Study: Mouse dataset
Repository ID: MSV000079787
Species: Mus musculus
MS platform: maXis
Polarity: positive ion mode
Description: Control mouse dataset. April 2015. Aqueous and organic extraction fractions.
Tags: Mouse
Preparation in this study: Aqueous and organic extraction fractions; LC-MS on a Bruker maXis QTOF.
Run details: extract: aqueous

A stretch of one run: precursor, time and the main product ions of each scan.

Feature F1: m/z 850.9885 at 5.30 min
101.0709	30
110.0699	42
120.0787	39
129.1021	100
187.0705	27
187.1443	43
209.0945	30
224.1522	23
260.1053	24
430.2773	24
440.2306	24
459.2112	25
614.3865	23
630.3250	24
732.9401	23
733.4724	25
736.3350	27
841.4041	26

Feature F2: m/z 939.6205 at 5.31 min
104.0539	28
120.0792	35
129.1006	75
149.0732	40
183.1148	30
201.1245	35
215.1384	76
229.1174	31
244.0971	38
260.1063	100
261.1088	37
261.1581	31
344.1857	32
373.1906	31
401.1712	40
668.9119	32
733.4570	28
887.4911	35

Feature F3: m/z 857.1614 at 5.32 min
129.1002	100
149.0734	24
183.1078	24
187.1451	25
195.1127	28
197.1296	23
201.1221	32
215.1447	24
260.1045	60
304.1140	31
373.1850	38
401.1610	28
520.2540	25
725.9232	39
789.9712	44
790.4869	24
854.0062	26
854.5048	25

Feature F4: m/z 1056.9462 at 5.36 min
110.0730	30
129.1012	48
149.0744	18
186.1207	17
187.1434	22
209.0896	20
215.1367	22
260.1074	100
300.1163	19
355.1777	20
373.1880	32
374.1960	19
520.2505	26
566.3057	18
871.5007	20
871.8273	28
953.5464	22
992.2211	20

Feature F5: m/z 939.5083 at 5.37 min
104.0523	32
129.1012	87
149.0729	30
187.1430	36
200.1432	26
215.1391	29
243.0779	26
243.1293	32
260.1061	100
261.1060	40
344.1840	25
357.1820	21
373.1893	34
401.1611	33
591.3294	26
732.9568	25
788.4690	24
796.9672	25

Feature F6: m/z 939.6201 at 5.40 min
104.0509	27
129.1016	54
136.0713	20
149.0722	50
187.1454	44
201.1197	52
215.1391	22
243.0863	31
260.1063	100
261.1061	21
300.1192	23
373.1891	31
383.1581	24
401.1656	23
604.3865	31
669.4193	23
675.3984	23
796.9898	25

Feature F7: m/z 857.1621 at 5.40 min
104.0514	24
129.1015	70
149.0724	30
187.1421	45
197.1276	31
215.1379	52
240.1304	23
243.0793	20
244.0923	26
260.1062	100
344.1808	25
373.1888	43
383.1564	20
401.1696	24
602.3464	19
661.8995	20
726.4290	43
789.9670	29

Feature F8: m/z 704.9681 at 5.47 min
110.0710	22
120.0794	25
129.1012	100
136.0751	33
157.0974	27
175.1150	21
186.1227	22
187.1445	43
215.1383	23
228.1704	15
243.1347	19
260.1052	46
300.1202	19
373.1852	22
525.9832	17
604.8869	16
668.9059	18
669.4081	16

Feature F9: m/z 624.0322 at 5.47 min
331.9539	2
393.9691	3
413.9758	2
455.9879	2
475.9938	2
477.9885	6
540.0049	13
558.0153	4
622.0294	100
624.0342	3

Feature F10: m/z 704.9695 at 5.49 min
102.0543	37
104.0512	29
110.0710	39
120.0787	32
129.1021	100
136.0744	70
149.0747	26
186.1237	35
187.1430	51
200.1376	29
201.1246	32
203.0643	35
215.1383	42
229.1193	33
240.1357	49
260.1054	77
373.1889	48
669.4006	26

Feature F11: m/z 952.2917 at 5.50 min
102.0538	32
129.1010	100
149.0736	26
186.1286	29
187.1454	39
215.1434	32
243.1311	26
260.1079	54
400.2562	25
578.8308	26
622.0288	24
643.3799	25
661.3922	55
674.8789	25
715.4289	29
726.4432	30
730.4434	28
854.4598	24

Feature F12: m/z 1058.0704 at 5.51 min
129.1044	26
149.0762	25
215.1389	24
243.1416	17
260.1076	100
300.1241	17
343.1955	19
344.1788	22
373.1807	28
501.2962	21
543.2489	20
556.3212	22
620.3260	17
670.3431	25
675.3870	32
832.9611	18
838.9999	19
903.0192	24

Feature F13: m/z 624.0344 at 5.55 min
393.9691	3
455.9857	3
475.9935	2
477.9899	5
540.0056	14
541.0068	2
558.0138	5
622.0291	100
624.0308	3

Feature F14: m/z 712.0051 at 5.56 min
102.0532	28
112.0746	38
120.0797	34
129.1012	100
130.1016	48
136.0765	53
149.0740	30
155.1183	30
185.0875	34
187.1450	84
223.1534	25
225.0936	25
240.1379	28
243.1388	28
260.1077	66
286.1119	30
622.0341	27
656.3445	27

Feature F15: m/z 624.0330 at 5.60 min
393.9713	4
415.9716	2
455.9858	2
475.9946	3
477.9897	6
540.0053	15
541.0104	2
558.0134	5
622.0297	100
624.0311	3

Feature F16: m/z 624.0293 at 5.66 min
393.9700	4
413.9773	2
455.9841	3
475.9942	3
477.9893	5
540.0048	14
558.0158	4
622.0287	100
624.0332	3

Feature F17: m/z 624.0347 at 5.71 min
331.9533	2
393.9691	4
415.9713	2
455.9834	4
475.9932	4
477.9897	6
540.0056	15
558.0151	5
622.0287	100
624.0327	3

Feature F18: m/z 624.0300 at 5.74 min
331.9525	2
351.9571	2
393.9700	3
413.9770	3
415.9718	2
455.9848	4
475.9919	3
477.9890	6
540.0048	14
541.0071	3
558.0162	5
622.0285	100
624.0287	2

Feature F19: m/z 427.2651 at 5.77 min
157.9751	11
185.0751	11
195.9578	11
197.1688	12
203.1067	12
208.9744	10
220.9190	10
227.1358	11
240.0037	11
249.9778	13
250.8439	11
254.1995	10
262.9391	15
270.9413	11
325.9525	11
327.1753	17
331.9190	12
427.2670	100

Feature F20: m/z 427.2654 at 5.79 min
129.0686	12
129.1003	12
140.1782	12
161.1048	12
191.1401	20
192.9632	12
203.9102	12
231.9754	12
254.8250	12
263.8500	13
297.1682	12
313.1966	16
344.0993	13
375.0419	13
411.1372	15
412.9309	12
424.2403	13
427.2638	100

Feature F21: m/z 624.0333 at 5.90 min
393.9717	4
413.9756	3
455.9871	4
475.9931	4
477.9891	6
540.0056	15
541.0082	2
558.0165	4
622.0292	100
624.0301	3

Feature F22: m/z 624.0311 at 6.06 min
393.9720	3
413.9763	3
455.9839	3
475.9939	3
477.9887	5
540.0060	13
541.0079	2
558.0137	4
622.0285	100
624.0308	3

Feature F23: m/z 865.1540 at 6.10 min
110.0713	44
120.0808	26
129.1020	100
130.0677	26
136.0745	62
147.0733	26
157.1307	26
159.0927	52
205.0961	30
211.1447	40
213.0841	42
224.1032	25
227.1134	27
292.1632	26
370.1937	28
548.2748	34
736.3547	31
848.3661	26

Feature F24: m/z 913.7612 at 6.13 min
104.0569	28
110.0698	46
126.0565	28
127.0820	36
129.0997	100
136.0764	30
153.1003	31
155.0827	28
188.1008	29
214.1248	28
226.1153	46
230.1119	29
233.1648	33
283.1364	29
314.1852	33
510.7727	29
528.2213	29
662.8358	32

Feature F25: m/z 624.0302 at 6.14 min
393.9702	5
455.9865	4
475.9926	3
477.9882	6
540.0057	14
541.0076	2
558.0163	4
622.0282	100
624.0303	2

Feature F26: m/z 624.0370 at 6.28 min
393.9668	3
415.9706	2
455.9857	3
475.9915	3
477.9890	5
540.0043	13
558.0160	4
622.0288	100
624.0300	3

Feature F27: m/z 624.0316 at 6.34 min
331.9537	2
393.9710	3
413.9793	2
415.9710	2
455.9860	3
475.9928	4
477.9897	7
540.0059	14
541.0097	2
558.0171	5
622.0291	100
624.0360	2

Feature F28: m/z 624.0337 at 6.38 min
393.9702	3
413.9742	3
415.9717	3
455.9837	3
475.9942	4
477.9880	7
540.0054	13
541.0089	2
558.0164	5
622.0288	100
624.0302	3

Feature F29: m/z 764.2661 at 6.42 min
110.0711	71
120.0776	38
129.1008	79
130.0659	28
136.0749	100
159.0895	34
167.0798	26
169.1362	39
170.1002	24
187.0731	34
197.1276	31
201.1217	23
215.1377	26
223.1059	32
226.1154	26
251.1412	24
254.1118	32
525.9014	28

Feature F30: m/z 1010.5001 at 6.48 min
110.0699	56
111.0702	29
119.0458	33
120.0805	53
129.1006	100
136.0750	40
159.0901	59
175.0723	26
185.0936	27
272.1219	28
339.1772	29
366.2038	26
387.1441	25
490.2607	31
553.3367	31
786.4495	35
786.7796	58
875.8263	29

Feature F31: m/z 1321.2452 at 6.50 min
110.0696	37
120.0785	100
129.1011	48
136.0724	41
141.0996	23
216.0980	37
284.1233	23
528.0710	21
533.4677	23
550.2917	21
583.8828	22
650.0870	22
655.3438	23
687.3715	31
832.4888	23
911.7784	22
1263.9963	24
1313.1665	21

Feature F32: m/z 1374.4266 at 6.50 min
110.0691	50
120.0790	100
129.1007	68
136.0745	61
141.1028	25
169.0955	26
183.1433	27
212.1385	28
226.1523	22
284.1225	25
549.8648	22
654.5822	24
666.0875	32
670.3618	23
694.1068	24
694.3453	25
694.6107	24
1368.7120	31

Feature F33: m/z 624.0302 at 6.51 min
331.9531	3
393.9692	4
455.9869	3
475.9899	3
477.9874	6
540.0041	14
541.0063	3
558.0142	6
622.0277	100
624.0282	3

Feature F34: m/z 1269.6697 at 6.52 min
120.0809	100
129.1012	67
136.0741	28
169.0980	26
173.1267	25
191.1140	37
216.0992	24
226.1188	26
284.1217	50
285.1233	29
338.1406	24
546.8841	21
550.2896	23
659.0844	31
659.3468	22
666.0877	30
687.6063	26
694.6088	22

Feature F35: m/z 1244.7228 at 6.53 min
110.0698	21
120.0797	100
121.0862	19
129.1023	67
136.0746	30
141.1014	17
212.1028	18
216.0954	18
226.1196	18
226.1534	22
240.1352	16
512.2431	17
550.2828	21
641.3187	18
641.5778	18
657.0705	16
687.1224	17
687.3526	18

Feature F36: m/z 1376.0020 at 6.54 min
110.0709	46
120.0805	95
129.1006	100
136.0740	49
141.1017	34
157.1291	25
169.0964	25
191.1146	24
200.1470	24
207.1127	23
284.1208	48
546.4880	26
550.2820	35
658.8444	24
662.5767	24
687.3571	29
694.3484	26
839.8034	23

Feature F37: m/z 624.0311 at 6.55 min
393.9696	2
455.9858	3
475.9910	3
477.9864	5
540.0052	13
541.0079	2
558.0119	4
622.0287	100
624.0279	2

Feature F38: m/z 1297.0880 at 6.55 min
110.0692	28
120.0801	100
129.0999	53
136.0729	46
183.1472	27
185.1258	22
186.1377	28
191.1127	22
207.1169	23
212.1402	22
263.1043	29
284.1243	35
523.8787	22
613.3246	25
659.3304	34
666.0941	21
666.3456	27
887.7792	24

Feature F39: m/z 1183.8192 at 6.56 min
110.0705	42
120.0805	100
121.0832	21
129.1014	49
136.0744	54
183.1136	23
187.0701	23
226.1214	21
240.1321	22
267.1652	20
301.1515	20
379.1686	20
546.4747	22
615.3179	22
662.3405	20
694.1402	20
694.6136	20
1111.8143	20

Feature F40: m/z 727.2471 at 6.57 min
102.0531	19
110.0699	33
120.0803	16
129.1013	100
130.1045	13
136.0751	10
167.0811	16
173.1263	17
174.0564	10
185.0493	10
187.0703	19
199.0745	16
215.1373	16
217.0826	12
226.1227	17
231.0972	14
240.1348	31
243.1305	12

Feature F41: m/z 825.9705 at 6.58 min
101.0688	18
102.0526	18
104.0508	12
110.0691	13
129.1018	100
136.0754	33
137.0770	13
146.0633	16
159.0762	18
197.1302	13
201.0867	13
215.1378	41
226.1182	13
229.1235	12
240.1318	18
243.1320	15
259.0910	15
360.1205	12

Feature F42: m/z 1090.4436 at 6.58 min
110.0699	63
120.0776	70
129.1015	100
130.0530	26
136.0747	63
141.0993	29
168.0591	25
185.0948	25
200.1048	25
209.0919	28
215.1396	42
223.1130	33
226.1137	30
229.0881	26
229.1206	27
259.0899	40
919.2029	33
950.1110	29

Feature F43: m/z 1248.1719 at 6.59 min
110.0700	40
119.0479	25
120.0795	100
129.1014	68
136.0751	54
141.1005	28
185.1643	27
191.1156	46
201.0862	28
242.1509	25
258.1052	28
284.1240	48
524.0684	26
527.4556	22
588.2966	24
659.3314	28
687.6129	39
887.4610	23

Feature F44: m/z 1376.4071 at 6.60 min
102.0525	41
120.0802	100
129.1020	46
136.0742	38
169.0983	43
199.1786	39
266.1632	56
284.1210	61
523.8695	44
546.6722	37
550.2936	94
654.8380	40
659.3360	48
687.3495	51
798.3646	37
1112.8882	35
1373.9650	37
1374.4226	42

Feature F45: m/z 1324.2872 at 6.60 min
110.0707	35
120.0791	100
129.1021	50
136.0747	50
183.1429	27
191.1212	26
199.1821	32
204.0828	23
226.1574	22
284.1232	27
320.1297	23
504.2431	30
549.8990	21
687.3522	21
687.8631	23
694.3592	30
925.4883	21
1318.2832	29

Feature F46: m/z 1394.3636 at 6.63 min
110.0709	39
120.0790	100
129.1014	60
136.0766	31
141.1008	32
200.1389	29
226.1163	31
284.1265	36
338.1487	29
659.3477	34
694.3501	39
694.6346	39
887.9394	31
1315.4740	34
1317.9583	28
1327.8246	28
1387.9065	30
1391.3043	29

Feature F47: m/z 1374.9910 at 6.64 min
110.0688	25
120.0794	100
129.1008	40
141.1039	26
284.1225	48
552.2895	24
578.3094	23
659.0875	22
661.3427	29
665.8417	24
687.3610	21
694.3578	24
697.8926	21
854.7542	22
1054.0529	25
1331.0261	22
1332.6517	25
1353.4823	22

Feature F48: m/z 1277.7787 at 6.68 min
110.0697	40
111.0736	35
120.0797	100
129.1028	59
136.0760	37
157.1342	36
219.1088	33
284.1279	67
285.1300	65
462.2614	33
523.8759	34
549.8776	35
556.0836	36
659.0930	54
694.3571	33
892.4225	33
895.9695	33
1267.0607	35

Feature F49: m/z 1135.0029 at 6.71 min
120.0796	100
129.1009	60
136.0731	29
157.1328	22
159.0900	33
195.1086	23
199.1042	23
201.1193	34
212.1046	29
235.1121	34
284.1217	32
415.1663	28
523.8776	30
531.2566	23
658.8284	24
659.0970	32
669.5945	25
953.8812	24

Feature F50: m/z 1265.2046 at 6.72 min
110.0704	36
120.0791	100
129.1015	63
136.0734	44
185.1648	26
215.1615	25
216.0972	29
226.1539	29
284.1231	29
362.1351	28
523.6644	28
546.4879	30
550.0886	26
555.8760	25
617.6320	25
659.0797	35
666.0804	25
687.1110	25

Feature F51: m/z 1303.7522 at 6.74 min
110.0704	28
120.0790	100
129.1002	38
136.0723	68
173.0916	32
173.1336	26
183.1464	27
185.1275	27
240.1383	33
284.1217	25
296.1426	27
320.1428	25
492.2232	27
547.1003	25
662.6043	26
694.8539	26
740.1219	27
1302.0142	32

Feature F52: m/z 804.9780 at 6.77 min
110.0704	74
120.0800	57
129.1011	100
130.0634	29
136.0754	60
141.0618	22
155.0805	23
157.1321	21
159.0882	32
183.1480	27
199.1778	21
201.1227	38
211.1427	26
231.1242	24
242.1841	29
251.1519	21
270.0984	21
456.2381	21

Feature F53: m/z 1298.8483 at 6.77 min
110.0709	55
120.0795	100
129.1011	59
136.0706	38
169.0981	39
191.1145	30
270.0995	29
284.1203	48
394.2491	29
524.0630	30
527.4719	39
555.6934	31
665.8235	38
687.6085	46
694.0913	47
706.3231	30
1093.6132	32
1242.3025	31

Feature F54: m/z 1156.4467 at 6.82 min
120.0809	100
121.0832	23
129.1010	55
136.0742	57
155.0816	28
202.0894	23
217.1016	22
226.1150	23
243.1374	24
259.1132	30
507.4489	23
546.6851	28
658.8359	32
690.1075	27
830.3827	22
1075.0408	27
1087.5588	27
1108.5516	26

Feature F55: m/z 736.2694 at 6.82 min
110.0712	25
120.0796	59
129.1013	100
136.0750	46
159.0940	38
169.0954	21
183.1465	26
185.0971	22
186.1199	24
197.1268	21
201.1196	22
215.1401	26
217.1384	22
226.1149	24
242.1165	21
256.1607	21
597.8101	22
644.0149	27

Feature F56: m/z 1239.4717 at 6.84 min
110.0693	43
120.0795	100
129.1015	48
136.0783	31
141.1015	37
173.0876	25
201.0852	25
201.1300	30
216.0978	31
221.1278	30
260.1024	34
284.1158	40
366.1382	35
376.1574	33
631.3577	25
659.3536	26
687.6149	31
694.3506	32

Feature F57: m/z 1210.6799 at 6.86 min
110.0699	32
120.0801	83
129.1006	100
136.0721	27
138.0566	28
138.0864	30
143.0819	27
155.0840	29
201.1197	25
209.1000	31
214.0860	23
344.1618	23
453.2424	29
650.3361	26
666.5912	29
942.0012	24
1047.5902	24
1194.3389	25

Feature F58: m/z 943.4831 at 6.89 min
102.0541	27
110.0707	39
120.0796	46
129.1010	86
136.0726	100
141.0615	29
159.0913	43
167.0843	25
169.0921	28
172.1180	24
201.1233	26
229.0979	34
328.1501	24
355.2289	45
359.1660	31
372.1936	24
553.3027	25
762.4167	26

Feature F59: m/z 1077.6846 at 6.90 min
110.0708	26
120.0789	100
129.1014	72
136.0742	47
141.1006	28
159.0943	31
184.0717	31
201.0936	21
235.0162	20
245.1356	23
253.1260	24
284.1208	27
353.1771	20
354.1801	23
400.1818	22
699.2160	20
803.3648	20
923.5243	26

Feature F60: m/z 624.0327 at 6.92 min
393.9675	3
413.9742	2
455.9863	2
475.9934	4
477.9881	6
540.0057	12
541.0060	2
558.0154	4
622.0286	100
624.0326	3

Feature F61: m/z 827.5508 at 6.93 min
104.0519	27
110.0705	54
120.0794	46
121.0825	24
129.1015	100
136.0755	54
143.1170	26
159.0866	22
183.1463	28
201.1213	24
215.1430	34
226.1186	35
229.1208	23
231.1194	23
266.1206	22
269.1259	32
371.2244	23
593.3378	24

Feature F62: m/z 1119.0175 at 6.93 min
120.0797	65
129.1047	37
136.0750	28
159.0912	46
183.1145	34
199.1078	35
229.0790	42
229.1171	29
244.0903	100
258.1352	27
326.1247	27
357.1371	30
399.1651	28
470.2267	32
472.2282	27
524.0680	30
669.3276	35
840.4281	32

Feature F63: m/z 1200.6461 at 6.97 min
120.0798	58
129.1040	28
136.0740	23
159.0746	17
199.1093	20
227.1032	29
229.0823	35
244.0926	100
245.0925	17
246.1082	35
319.1982	19
357.1396	59
357.1718	37
450.2371	18
470.2223	40
553.2571	17
571.2666	16
581.2733	17

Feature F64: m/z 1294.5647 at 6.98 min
110.0710	28
120.0807	27
129.1017	36
133.0589	19
136.0746	27
226.0798	20
228.0988	18
229.0823	30
244.0922	100
245.0955	28
246.1080	35
288.0829	18
357.1400	69
470.2208	35
571.2703	28
581.2717	19
1135.5524	24
1165.8154	18

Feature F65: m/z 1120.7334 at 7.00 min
120.0799	50
129.1010	24
133.0606	23
136.0745	25
199.1070	20
215.1393	22
216.0989	16
227.1011	19
229.0815	26
235.1054	15
244.0923	100
246.1085	41
319.1983	20
357.1396	69
374.1730	18
458.1855	14
470.2203	38
808.3965	14

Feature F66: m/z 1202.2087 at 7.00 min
120.0806	34
129.1007	26
133.0613	26
136.0766	20
216.0974	18
226.0802	17
227.1001	17
229.0835	30
235.1067	17
244.0915	100
246.1059	40
319.1959	24
357.1402	51
357.1737	34
375.1843	18
470.2213	42
488.2045	20
571.2632	23

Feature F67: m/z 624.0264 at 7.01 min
393.9707	3
455.9837	2
475.9931	3
477.9873	5
540.0042	11
558.0112	6
622.0282	100
624.0309	3

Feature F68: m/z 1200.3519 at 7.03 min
120.0803	35
129.1020	22
136.0736	17
199.1051	16
216.0980	15
218.1478	15
226.0823	16
227.1038	23
229.0806	32
231.0967	18
244.0921	100
245.0932	15
246.1071	59
357.1422	54
470.2217	32
471.2266	16
581.2771	19
709.3390	20

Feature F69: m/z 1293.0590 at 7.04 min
120.0799	40
129.1019	20
133.0605	26
136.0743	21
218.1458	24
227.0657	19
228.1304	23
229.0814	41
242.1501	18
244.0929	93
246.1066	29
326.1371	21
340.1447	20
357.1386	100
470.2274	22
553.2592	19
571.2708	23
682.3058	21

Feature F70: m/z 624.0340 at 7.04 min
393.9692	4
413.9766	3
415.9738	3
455.9889	3
475.9917	3
477.9888	6
540.0048	13
558.0141	5
622.0281	100
624.0324	3

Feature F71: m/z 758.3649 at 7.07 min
120.0794	47
129.1015	100
133.0558	22
143.1163	25
159.0936	24
171.1089	22
183.1107	23
185.1260	28
212.1058	37
215.1006	23
217.0947	24
221.0491	24
226.1543	23
272.1657	22
354.1767	22
459.2209	23
609.8169	26
639.3443	22

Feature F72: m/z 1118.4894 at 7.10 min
120.0803	57
129.1007	43
133.0612	24
136.0731	27
199.1082	24
216.0962	29
226.0840	27
227.1000	34
229.0804	54
244.0921	100
246.1062	61
357.1364	59
357.1752	39
358.1375	35
450.2370	27
470.2226	36
571.2654	25
955.4747	24

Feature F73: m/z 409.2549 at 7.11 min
108.0015	7
132.9294	8
191.9414	8
204.9542	8
222.9496	7
239.0969	8
256.0205	8
269.1447	8
277.0380	7
285.9434	7
296.9276	8
341.2369	11
354.4160	8
355.2633	13
359.2505	10
388.2741	10
407.2414	17
409.2527	100

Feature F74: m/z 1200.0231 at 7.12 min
114.0518	43
120.0789	54
136.0757	52
197.1288	35
199.1051	34
219.0849	40
226.0826	38
235.1073	36
244.0927	98
246.1087	37
357.1371	100
357.1701	60
358.1375	37
470.2216	52
488.2094	45
571.2725	41
572.2711	35
709.3286	44
